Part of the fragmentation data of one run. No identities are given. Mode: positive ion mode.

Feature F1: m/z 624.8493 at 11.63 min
109.1048 23
121.0633 22
129.9877 25
132.9955 29
137.0074 26
216.9222 37
218.9257 23
219.1008 25
226.9517 100
227.9614 28
243.9477 23
252.1345 21
261.1796 29
265.9680 21
283.2686 25
287.9560 29
294.9370 29
300.9945 26
311.3156 25
315.0066 24
340.3534 22
366.9134 21
492.5558 26
494.5631 22
524.9075 29
553.2678 24
621.4204 22
622.6254 22

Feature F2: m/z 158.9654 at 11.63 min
104.0487 47
105.0663 32
144.0802 43
145.0782 35
146.0846 100

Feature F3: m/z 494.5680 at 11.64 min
123.0399 2
156.9498 3
220.9428 4
226.9531 6
234.1234 4
240.2688 4
242.2890 4
254.2923 5
264.9044 2
270.3186 2
282.3169 3
285.1497 4
320.2453 4
336.1916 3
357.1515 3
357.9192 2
359.1062 4
359.1552 6
389.2081 3
444.8486 4
447.1687 3
464.5276 4
482.2657 4
486.7032 2
491.2625 4
492.5823 4
494.5702 100

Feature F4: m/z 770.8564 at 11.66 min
158.9648 12
163.0365 7
164.0106 19
184.0773 30
184.1132 6
226.9531 100
227.9571 6
270.9865 7
294.9404 15
333.9511 7
355.8964 6
362.9296 45
363.9392 6
368.8985 6
399.9808 7
430.9181 20
440.5273 7
450.9771 6
498.9161 6
587.5294 7
600.0169 7
627.5342 10
702.3336 10
708.4998 9
709.5132 11
736.9195 6
746.8340 6
768.5601 15

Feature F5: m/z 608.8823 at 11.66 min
129.9854 21
140.9561 10
158.9654 35
191.0665 16
197.9793 12
200.9540 100
226.9533 46
249.1413 11
265.9649 19
266.9667 18
268.9361 13
270.3252 10
270.9792 21
283.3244 11
288.8922 10
300.3181 10
310.9295 11
321.1684 11
336.9253 14
336.9620 10
338.9047 10
409.1838 10
430.9144 10
454.4960 10
476.3270 11
541.1589 12
606.4307 13
606.8025 10

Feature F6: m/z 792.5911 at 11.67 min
147.1157 35
158.9650 26
184.0739 42
185.0704 22
226.9525 100
244.9278 21
265.9680 34
294.9516 23
310.9365 26
335.9034 22
366.9059 23
379.9157 22
406.8723 24
430.9198 21
469.9159 25
517.9181 24
585.7797 30
610.5231 31
611.5426 24
620.5723 23
631.7725 21
673.9120 25
719.7967 23
721.6155 35
733.5166 50
734.5281 49
790.5444 29
792.5872 70

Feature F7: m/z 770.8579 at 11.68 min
153.0524 7
158.9639 31
161.0933 8
164.0103 17
184.0745 59
226.9520 100
227.9564 12
228.9464 10
231.0639 9
294.9452 19
362.9291 53
363.9367 19
364.9315 12
401.9376 7
430.9185 29
442.2583 7
498.9050 8
565.9367 10
606.5427 7
627.5395 12
628.5252 12
702.3611 9
707.4836 10
725.5031 8
729.4637 8
767.5812 14
768.5465 9
768.5844 14

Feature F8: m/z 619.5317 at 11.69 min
90.9828 27
147.0047 21
158.9583 18
197.9778 17
200.9516 27
226.9531 32
242.9323 17
270.9833 17
276.9489 16
284.3068 18
285.1328 17
300.9116 24
309.2858 23
341.3058 18
346.9982 21
354.0179 23
362.9444 32
369.0132 16
401.9455 20
404.9196 18
469.2690 23
538.5879 20
577.4283 25
578.3469 19
615.5652 20
616.5334 20
617.4720 30
619.5302 100

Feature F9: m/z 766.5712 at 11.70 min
145.1022 15
164.0138 23
184.0727 31
197.9694 22
226.9533 69
339.2968 17
362.9265 39
373.2306 16
430.9124 100
431.0012 20
458.8426 18
472.9104 26
474.9511 19
488.8658 17
498.9019 50
499.9330 20
531.8702 16
566.8898 40
607.1604 17
624.8782 21
626.8050 18
685.8317 18
687.8763 20
702.3898 20
707.5003 36
725.4998 16
764.4771 16
766.5813 36

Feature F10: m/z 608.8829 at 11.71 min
135.0019 50
158.9613 22
200.9527 100
207.0602 10
208.9431 11
217.0787 16
226.9525 23
252.9726 11
265.9654 34
266.9643 10
268.9489 12
270.9799 51
271.1111 13
271.9769 16
283.3244 11
294.9448 11
324.3290 10
329.2435 10
336.9210 12
336.9474 11
339.0329 12
438.8538 11
463.3426 10
482.5148 11
507.2529 11
547.1710 10
547.3060 12
565.4681 14

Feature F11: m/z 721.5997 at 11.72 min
120.8597 24
120.9866 23
135.0078 31
164.0061 19
164.1158 19
174.9539 21
184.0840 27
226.9534 100
227.9614 23
242.9308 53
243.9695 19
256.2690 18
269.8215 19
310.9856 20
319.1208 19
333.9693 22
362.9250 30
378.9150 20
381.3008 23
397.2511 19
401.9415 28
405.9232 24
452.1443 21
453.1690 23
478.9497 19
482.5389 20
583.5227 18
721.6022 95

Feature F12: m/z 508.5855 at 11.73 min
129.9945 12
135.0067 16
140.9561 13
200.9516 8
214.2233 17
220.0976 8
228.9752 15
236.9885 14
242.2844 11
254.2863 14
256.2977 8
284.2799 10
286.3170 12
339.1795 11
340.9081 7
354.3737 11
371.1649 10
372.1702 8
425.7945 8
430.8690 14
437.2335 11
454.4960 10
467.2535 8
505.3095 8
506.5337 10
506.5607 10
506.7824 8
508.5833 100

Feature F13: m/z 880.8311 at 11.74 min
159.9711 31
226.9530 100
265.9615 31
285.9232 24
309.9932 29
362.9352 34
401.9934 22
430.9173 47
430.9929 27
467.1976 23
469.9276 27
498.9119 27
537.9056 46
540.8809 24
542.9395 29
559.9352 25
566.8943 33
606.9222 22
608.8824 99
631.5424 23
651.8997 25
676.8726 37
680.0015 24
698.1608 27
702.8777 40
806.2195 23
837.7603 25
876.5768 24

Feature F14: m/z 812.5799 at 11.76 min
135.1077 13
146.9825 10
150.1282 100
151.1324 26
158.9651 7
184.0742 52
185.0758 7
200.9488 10
226.9543 30
243.9446 16
265.9622 23
270.9771 13
325.9475 6
336.9316 9
337.9284 8
381.2863 8
391.3312 7
404.9152 11
408.8820 6
430.9196 7
465.2080 7
472.9094 9
498.9012 6
537.9075 6
539.2208 6
620.5356 6
751.6115 9
810.6019 12

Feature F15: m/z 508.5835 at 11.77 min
107.9665 6
158.9583 7
195.0651 8
198.1851 7
198.9591 6
200.9442 6
207.1089 7
211.1120 4
218.9181 5
227.1178 8
249.1601 8
268.9689 5
270.3154 5
271.3208 5
277.1476 8
277.1775 5
298.9126 12
339.3042 4
366.9059 5
371.2531 6
380.8706 4
381.4262 6
466.8664 5
480.8288 4
506.3345 5
506.3927 5
506.5727 6
508.5839 100

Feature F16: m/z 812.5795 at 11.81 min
135.0090 9
150.1283 100
151.1323 14
158.9651 14
184.0742 30
216.9302 11
226.9508 14
227.0009 7
227.9644 7
265.9667 13
268.9722 8
270.9865 22
295.1533 7
311.9304 7
327.1271 7
336.9281 31
362.9288 9
401.9406 11
404.9174 12
406.9475 8
430.9195 15
472.9202 12
540.8936 14
625.5102 13
634.8727 7
792.5687 7
792.7703 7
810.5919 13

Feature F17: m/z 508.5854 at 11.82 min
132.9840 7
135.0114 8
158.9684 6
198.9563 6
200.9544 6
221.0849 6
240.2658 6
240.9604 7
242.2832 8
254.2975 10
279.1591 1
291.2208 5
329.2326 6
336.9364 5
371.1688 5
372.1548 6
413.1872 1
424.9858 7
488.5270 7
493.5236 5
499.8796 5
503.1911 3
505.3050 7
505.5511 6
508.5840 100

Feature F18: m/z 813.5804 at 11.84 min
150.1282 100
151.1343 12
153.1582 6
158.9580 6
184.0743 23
185.0798 5
207.9992 10
226.9502 28
227.0878 5
256.2722 7
265.9619 7
270.9762 9
294.9374 5
336.9278 17
337.2726 7
362.9283 12
394.2342 6
404.9161 7
430.9182 9
466.2474 6
469.9322 5
472.9024 5
540.9062 10
541.8801 6
588.7892 6
656.2668 6
674.8682 6
810.5967 8

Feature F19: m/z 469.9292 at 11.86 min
116.0513 46
123.0642 14
129.9897 100
130.0081 22
130.0626 12
149.0969 46
150.1291 29
158.9695 77
169.0449 40
177.0927 43
196.9794 32
197.9759 89
199.0714 19
200.9518 95
264.1017 42
265.9605 40
293.9237 44
301.2121 30
386.1751 29
402.8398 35
435.0307 13
438.8413 12
458.3738 42
467.2707 31
467.3137 32
467.5461 20
467.8086 31
468.4201 50

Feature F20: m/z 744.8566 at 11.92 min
184.0735 43
219.9529 26
226.9564 84
265.9660 25
268.9722 26
336.9364 29
362.9309 40
363.2061 28
401.9418 42
402.9397 26
404.9153 29
405.0197 27
406.9469 27
464.3327 27
469.9243 31
469.9307 35
472.9090 52
474.9481 45
483.3320 26
537.9102 34
539.0129 25
540.8904 38
559.5161 28
605.5551 84
606.5556 100
638.8405 32
742.5703 32
742.8093 25

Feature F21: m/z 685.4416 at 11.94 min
90.9752 15
134.9998 17
150.1341 13
158.9633 13
159.9711 14
200.9544 12
216.9262 16
226.9561 20
261.1056 11
283.1134 12
327.9195 16
366.9015 14
470.8267 14
480.8725 13
481.2391 19
482.5192 14
484.5410 14
494.5941 12
502.9055 16
530.9985 12
618.0761 13
618.9274 14
619.5269 49
620.5267 23
635.9112 13
682.5483 17
683.5948 12
685.4415 100

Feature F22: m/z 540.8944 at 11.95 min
129.9842 35
135.0033 39
158.9659 26
173.0742 17
200.9543 100
221.9676 15
226.9535 31
227.9569 13
252.8808 15
265.9647 14
266.9621 22
269.0211 13
270.9800 11
271.0488 12
279.1956 15
283.2866 12
336.9328 15
377.1897 9
421.1788 10
421.8489 12
422.0410 10
451.8862 10
467.8775 14
471.3320 10
498.2346 9
537.4246 9
538.3801 10
539.2947 12

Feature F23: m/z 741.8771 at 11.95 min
158.9594 22
175.0329 27
184.0733 71
200.9551 63
226.9516 100
265.9613 61
268.9386 23
294.9435 44
298.9126 28
336.0165 32
336.9306 71
362.9301 45
381.2976 43
383.3098 26
401.9362 30
404.9175 38
416.2512 28
426.8588 29
472.9002 54
474.4741 24
514.9016 23
540.8848 25
558.8290 25
572.5797 29
582.9180 25
605.5591 25
683.5241 23
739.7043 33

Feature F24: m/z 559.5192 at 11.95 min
144.0755 9
158.9639 19
208.9546 6
226.9498 18
227.9690 8
240.9233 7
276.2141 10
276.9522 6
283.1301 6
285.0085 5
285.1429 7
287.9965 6
289.9079 5
291.1427 6
330.8850 5
355.1271 5
366.9114 6
398.8711 9
426.2258 6
434.8788 8
437.1711 8
485.8430 5
493.7845 6
494.4171 5
505.8778 5
556.8334 7
557.4243 7
559.5213 100

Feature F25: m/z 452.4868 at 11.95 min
200.1984 10
200.9516 7
222.8996 6
226.9559 7
228.2281 13
230.9264 9
242.2844 10
250.9571 8
251.9639 9
256.2699 9
259.0227 8
298.3108 8
313.3415 7
315.2079 9
363.1567 5
384.3040 5
388.6861 3
421.2441 8
450.2884 6
452.4847 100

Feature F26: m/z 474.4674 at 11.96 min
106.9144 5
129.9831 16
135.0028 100
136.0076 14
146.0170 50
158.9698 40
197.0771 35
199.1388 48
200.9548 21
201.9516 38
226.9649 44
230.9187 40
230.9399 31
245.8850 28
270.9814 50
277.1476 53
294.1421 45
298.9091 37
313.0668 10
326.1775 24
331.2725 57
388.9726 31
417.1693 34
461.4211 47
472.3307 23
474.4733 38

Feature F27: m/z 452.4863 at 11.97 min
97.1020 11
129.9877 9
131.0654 8
135.0067 5
162.9349 4
189.0153 7
200.2054 9
200.9555 9
228.2364 15
230.9248 9
250.9099 9
250.9319 4
256.2690 7
259.0963 8
266.0556 5
284.3079 11
285.3043 7
300.8875 6
309.1038 10
312.3313 9
317.1826 10
319.1422 7
340.3535 4
382.3130 8
414.2761 7
435.2133 7
449.9042 4
452.4862 100

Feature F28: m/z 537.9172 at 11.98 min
90.9790 15
129.9151 9
129.9874 33
158.9698 15
163.9373 13
197.9734 27
200.9555 100
211.0976 14
221.9705 10
222.9590 16
251.0044 16
264.9692 10
265.9671 11
268.8449 9
269.0016 10
274.1441 15
282.2778 28
284.2833 12
299.2997 14
301.1361 10
305.9557 10
329.1640 14
399.2170 15
471.3796 11
472.9104 15
499.4258 10
520.5802 9
536.3319 11

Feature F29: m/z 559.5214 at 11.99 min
120.0036 5
135.0050 5
158.9650 12
172.1120 4
179.0713 5
200.9561 5
202.9909 3
216.9219 14
217.0845 4
218.9193 3
218.9977 3
219.1037 3
219.9234 3
226.9575 15
229.1589 3
230.9248 5
298.9141 4
330.8778 3
357.1816 4
380.8823 4
386.0265 3
398.8791 3
437.1877 4
459.3927 3
499.2791 3
557.4232 4
557.5475 4
559.5218 100

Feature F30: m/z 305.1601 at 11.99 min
91.0571 66
92.0547 18
125.1082 8
171.1005 19
212.2358 37
213.2544 32
225.1755 10
236.1192 16
266.0134 12
275.1534 18
278.1392 8
303.2222 18
305.1617 100

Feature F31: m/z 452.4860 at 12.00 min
90.9790 18
140.9601 15
146.0074 15
158.9583 15
163.1433 19
164.9454 9
167.0429 10
179.0633 18
194.0796 14
200.2032 16
200.9601 19
228.2306 17
235.1355 17
251.1243 16
256.2678 33
273.1466 19
276.1017 13
278.1325 18
307.7477 2
317.2003 14
383.1734 18
385.1824 13
394.1591 7
396.4463 17
399.8416 11
450.2927 9
452.4874 100

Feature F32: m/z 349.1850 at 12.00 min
242.0583 35
245.9880 48
347.2095 55
347.2540 35
349.1829 100

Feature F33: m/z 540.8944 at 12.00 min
125.0414 12
125.1371 12
129.9897 14
130.9948 19
135.0038 14
158.9639 43
197.0771 15
200.9534 100
201.9572 16
208.0006 13
212.1659 12
223.0898 16
226.9549 16
242.9199 12
246.8971 19
250.9382 15
265.9578 13
267.9809 14
282.2778 13
299.3015 27
323.1760 14
337.3420 17
367.1804 15
404.9156 16
497.2755 12
516.8498 14
538.3385 13
539.3132 13

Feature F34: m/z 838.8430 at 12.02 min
135.0021 8
146.9841 6
158.9644 19
184.0691 7
226.9527 69
242.9199 7
294.9387 22
297.9980 8
362.9281 84
365.9839 8
379.0318 7
430.9167 100
431.0012 6
431.9208 8
432.9186 7
466.9352 9
477.2135 6
481.0208 7
498.9035 40
558.8572 7
566.8931 7
634.8815 10
658.7980 6
766.5821 7
768.6042 9
770.5089 7
776.6149 9
836.6317 8

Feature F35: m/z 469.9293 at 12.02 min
90.9752 45
123.0487 47
129.9875 88
130.9902 38
132.9886 43
135.0044 53
138.0600 50
158.9640 100
172.1225 43
197.9759 75
200.9531 99
203.0306 44
203.0986 36
205.0746 13
226.9550 97
232.9403 40
239.9574 29
330.9212 64
333.2096 16
335.8705 37
424.4485 35
431.3441 42
455.2813 26
467.4987 33
468.3655 36

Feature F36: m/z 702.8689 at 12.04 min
90.9752 4
136.1167 5
158.9660 15
184.0720 10
200.9558 5
226.9531 100
227.9577 4
228.9565 5
265.9643 4
294.9420 14
296.9511 3
301.2169 5
307.1509 4
361.1267 3
362.9284 31
363.9514 4
365.1962 3
404.9377 4
430.9158 9
431.9209 4
435.8987 4
481.8287 4
484.2826 4
570.9189 4
587.9348 4
635.5298 4
694.8466 5
701.2773 7

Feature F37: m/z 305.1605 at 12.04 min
91.0543 100
158.9759 32
199.0040 36
212.2384 73
263.0581 34
268.2970 23
276.1711 33
303.1460 23
305.1588 50

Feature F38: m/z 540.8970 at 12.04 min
129.9884 17
130.9743 17
135.0022 35
151.1355 15
158.9662 16
197.9750 24
200.9530 100
209.0844 17
226.9518 27
227.0279 12
231.1002 13
251.1369 16
265.9647 14
270.9770 12
282.2768 10
295.1636 20
298.9229 13
299.3084 32
301.1292 11
335.0431 15
337.0826 13
378.2224 14
396.9615 14
402.2728 15
404.9116 13
416.8930 10
420.9460 11
539.3641 18

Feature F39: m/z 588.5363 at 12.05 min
90.9752 9
129.9899 9
150.1315 8
158.9638 9
200.9559 8
216.9233 10
226.9501 11
227.0908 9
238.1112 8
254.1040 8
265.9660 9
286.1386 8
298.9160 10
308.9044 8
317.0692 13
336.9255 11
338.9267 7
383.9998 9
405.9174 8
417.2832 11
421.0889 11
432.9949 9
434.9020 14
477.2917 10
530.4667 8
561.8582 9
585.3703 10
588.5367 100

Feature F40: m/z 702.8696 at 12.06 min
129.9967 5
158.9651 7
184.0727 12
191.0747 4
226.9535 100
227.9515 4
230.9641 3
242.9323 4
267.1247 4
270.9898 3
294.9415 12
296.9480 4
297.3319 4
339.2971 3
361.0889 4
362.9313 20
363.9287 3
364.9339 4
421.9102 3
430.9216 6
431.9346 4
495.0058 3
498.9120 4
512.8263 3
530.8197 4
588.5236 3
588.8954 3
682.7913 3

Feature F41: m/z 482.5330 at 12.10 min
95.0867 7
122.9318 5
140.9608 6
141.9881 5
158.9652 6
179.0740 5
193.0827 5
213.0161 5
218.9358 5
226.2557 6
226.9563 4
230.2491 5
230.9325 6
231.2636 5
235.1325 7
244.2929 5
254.2855 39
255.2874 5
258.2853 13
267.1084 5
310.3472 5
370.8774 7
432.2871 5
462.5033 6
464.5165 15
465.5368 12
466.5224 5
482.5320 100

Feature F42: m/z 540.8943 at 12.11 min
129.9887 26
130.9880 9
135.0033 24
140.1397 11
150.1315 8
158.9608 17
197.0045 11
200.9527 100
203.0759 8
226.9555 25
227.9554 7
252.9093 7
265.9656 15
268.9428 12
270.9775 15
282.2802 10
333.9548 9
338.2089 10
339.1502 9
365.0745 8
366.9135 8
408.4072 13
420.8725 8
441.3087 6
475.2851 11
492.5425 8
538.2715 8
538.5809 10

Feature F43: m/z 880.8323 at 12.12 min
158.9684 25
226.9534 100
404.9116 24
472.9076 19
474.9207 20
498.8988 29
537.9237 24
540.8997 25
541.9000 19
545.1292 20
566.8904 40
596.9885 27
605.8909 23
606.8956 26
608.8780 30
627.8318 19
634.8696 22
695.8279 23
699.8392 21
731.8229 21
735.8124 29
743.9162 27
773.8603 24
782.5801 19
813.6505 24
820.7735 24
829.7553 21
877.5598 20

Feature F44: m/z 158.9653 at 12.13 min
118.0646 37
119.0704 41
128.0504 53
134.0972 8
144.0827 100
145.0752 81
146.0823 48

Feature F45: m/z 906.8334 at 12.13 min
158.9650 43
226.9536 69
242.9292 17
267.9809 19
269.0571 15
283.0208 26
294.9418 23
296.0087 21
357.3471 16
362.9316 70
381.3058 15
430.9182 100
431.9252 17
432.9204 20
498.9044 61
499.9046 17
553.3802 16
566.8937 51
567.9080 16
614.5534 15
631.8575 15
634.8884 23
652.9265 17
661.8409 15
702.8769 15
764.2736 17
772.5101 15
792.7479 16

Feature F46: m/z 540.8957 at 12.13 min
129.9953 20
130.9652 14
135.0039 63
158.9659 21
160.1172 14
162.0520 17
162.9400 13
173.0245 20
200.9555 100
201.9600 11
202.9909 13
226.9559 15
232.9221 11
239.9635 13
253.1119 12
265.9639 14
282.2868 17
336.9437 17
337.0351 13
341.9856 13
369.1853 11
377.2206 14
413.3126 14
421.8734 12
423.3135 13
507.3022 14
537.5861 17
538.5833 23

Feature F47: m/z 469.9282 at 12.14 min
123.0399 40
129.9922 100
136.1306 28
140.9608 38
150.1291 39
158.9641 50
159.9762 48
197.9750 46
200.9525 62
223.1344 34
254.0754 24
265.9674 40
266.7378 16
270.8883 29
295.1533 29
330.0927 20
380.8589 20
386.8090 26
429.2140 30
436.4973 47
467.2922 27

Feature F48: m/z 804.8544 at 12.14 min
123.1238 62
137.1099 49
158.9703 46
216.9203 48
226.9530 83
233.0801 50
242.9261 54
272.0983 43
276.9389 47
362.9241 100
380.0089 48
430.9206 46
431.9106 43
462.8929 40
470.9044 47
472.9004 54
498.8874 61
540.6313 44
566.8698 96
598.8575 41
599.2079 46
646.5346 46
681.8192 44
738.5737 46
749.3052 44
749.4033 44
770.8448 51
802.6746 75

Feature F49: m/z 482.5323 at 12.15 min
140.9608 12
162.9425 6
175.0329 10
179.1113 9
200.9572 10
208.9546 9
212.2384 6
226.2459 9
226.9529 12
232.0542 11
235.1386 9
254.2858 52
255.2855 7
258.2842 13
268.3035 7
273.1499 10
282.3209 12
283.3210 10
296.3358 12
347.8885 8
399.3045 8
436.2769 8
464.5222 11
465.5257 11
466.5182 7
468.0583 7
479.9695 6
482.5322 100

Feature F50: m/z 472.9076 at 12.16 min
116.0513 34
129.9878 37
130.9948 28
132.9880 42
134.0188 32
135.0028 100
158.9652 68
163.0365 32
174.1152 36
197.9722 41
198.9984 40
200.9527 59
200.9826 29
201.9600 26
221.1144 35
226.9496 33
250.8878 38
266.9783 27
267.0540 29
270.9669 35
283.1134 40
305.9627 27
313.8737 44
315.1408 45
417.3320 32
426.3326 34
429.3418 42
471.3392 63

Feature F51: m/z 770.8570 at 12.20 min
146.9782 6
158.9639 18
164.0096 29
184.0740 29
194.1156 5
226.9533 100
227.9542 9
241.0407 5
270.9824 5
294.9436 19
338.9450 5
352.9066 6
362.9292 85
363.9340 5
364.9234 5
368.9138 5
381.2980 6
430.9179 48
498.9103 7
562.5566 5
563.5578 6
566.9078 6
605.5546 6
629.5734 6
700.4501 5
709.5366 6
725.5147 7
767.7493 5

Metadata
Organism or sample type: Homo sapiens
Acquired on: maXis
Method: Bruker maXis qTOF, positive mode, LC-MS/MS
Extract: ethyl acetate then methanol
Clinical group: cystic fibrosis
Material: sputum
Data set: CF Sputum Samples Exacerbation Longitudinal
